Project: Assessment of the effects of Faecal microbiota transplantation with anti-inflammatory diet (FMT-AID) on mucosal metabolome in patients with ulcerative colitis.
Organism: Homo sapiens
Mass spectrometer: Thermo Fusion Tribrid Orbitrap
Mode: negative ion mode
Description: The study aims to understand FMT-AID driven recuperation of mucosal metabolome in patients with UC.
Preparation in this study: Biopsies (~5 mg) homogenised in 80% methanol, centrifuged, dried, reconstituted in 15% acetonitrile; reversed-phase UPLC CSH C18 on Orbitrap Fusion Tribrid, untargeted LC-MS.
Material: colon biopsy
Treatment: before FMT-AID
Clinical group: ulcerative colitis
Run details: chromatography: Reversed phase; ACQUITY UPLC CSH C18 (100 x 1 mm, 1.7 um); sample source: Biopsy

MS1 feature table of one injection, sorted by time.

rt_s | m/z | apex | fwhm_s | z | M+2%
362 | 701.4209 | 9.9e3 | 7 | - | -
362 | 488.2366 | 8.1e3 | 9 | - | -
362 | 369.2146 | 8.1e3 | 16 | - | -
363 | 355.1989 | 1.7e4 | 16 | - | -
363 | 306.1461 | 1.3e4 | 7 | - | -
363 | 422.1572 | 1.2e4 | 14 | - | -
363 | 174.9604 | 7.5e3 | 21 | - | -
365 | 91.0132 | 4.6e4 | 12 | - | -
365 | 660.2750 | 2.9e4 | 9 | - | -
365 | 356.1829 | 2.8e4 | 11 | - | -
365 | 399.1888 | 1.5e4 | 12 | - | -
365 | 502.2157 | 1.3e4 | 7 | - | -
365 | 516.2313 | 1.2e4 | 16 | - | -
365 | 427.2200 | 1.1e4 | 12 | - | -
365 | 359.1938 | 1.0e4 | 7 | - | -
365 | 718.2905 | 9.3e3 | 16 | - | -
365 | 746.2852 | 8.9e3 | 14 | - | -
365 | 139.0399 | 8.2e3 | 167 | - | -
365 | 399.2252 | 6.9e3 | 16 | - | -
367 | 90.9941 | 4.8e4 | 25 | - | -
367 | 529.2630 | 4.5e4 | 11 | - | -
367 | 421.1731 | 3.1e4 | 9 | - | -
367 | 394.1622 | 1.7e4 | 11 | - | -
367 | 376.0864 | 8.5e3 | 116 | - | -
367 | 187.9418 | 8.4e3 | 41 | - | -
367 | 418.0970 | 8.3e3 | 89 | - | -
367 | 159.1026 | 8.3e3 | 27 | - | -
367 | 206.9677 | 8.0e3 | 20 | - | -
369 | 613.3320 | 3.4e4 | 9 | - | -
369 | 385.2095 | 1.6e4 | 20 | - | -
369 | 485.2256 | 1.1e4 | 7 | - | -
369 | 603.3131 | 1.0e4 | 7 | - | -
369 | 132.8677 | 9.6e3 | 59 | - | -
369 | 444.2466 | 9.4e3 | 7 | - | -
369 | 203.9461 | 8.5e3 | 43 | - | -
369 | 227.8945 | 7.9e3 | 75 | - | -
369 | 784.1507 | 7.0e3 | 21 | - | -
369 | 244.9719 | 6.8e3 | 12 | - | -
369 | 320.0520 | 6.3e3 | 16 | - | -
370 | 288.0525 | 2.5e4 | 9 | - | -
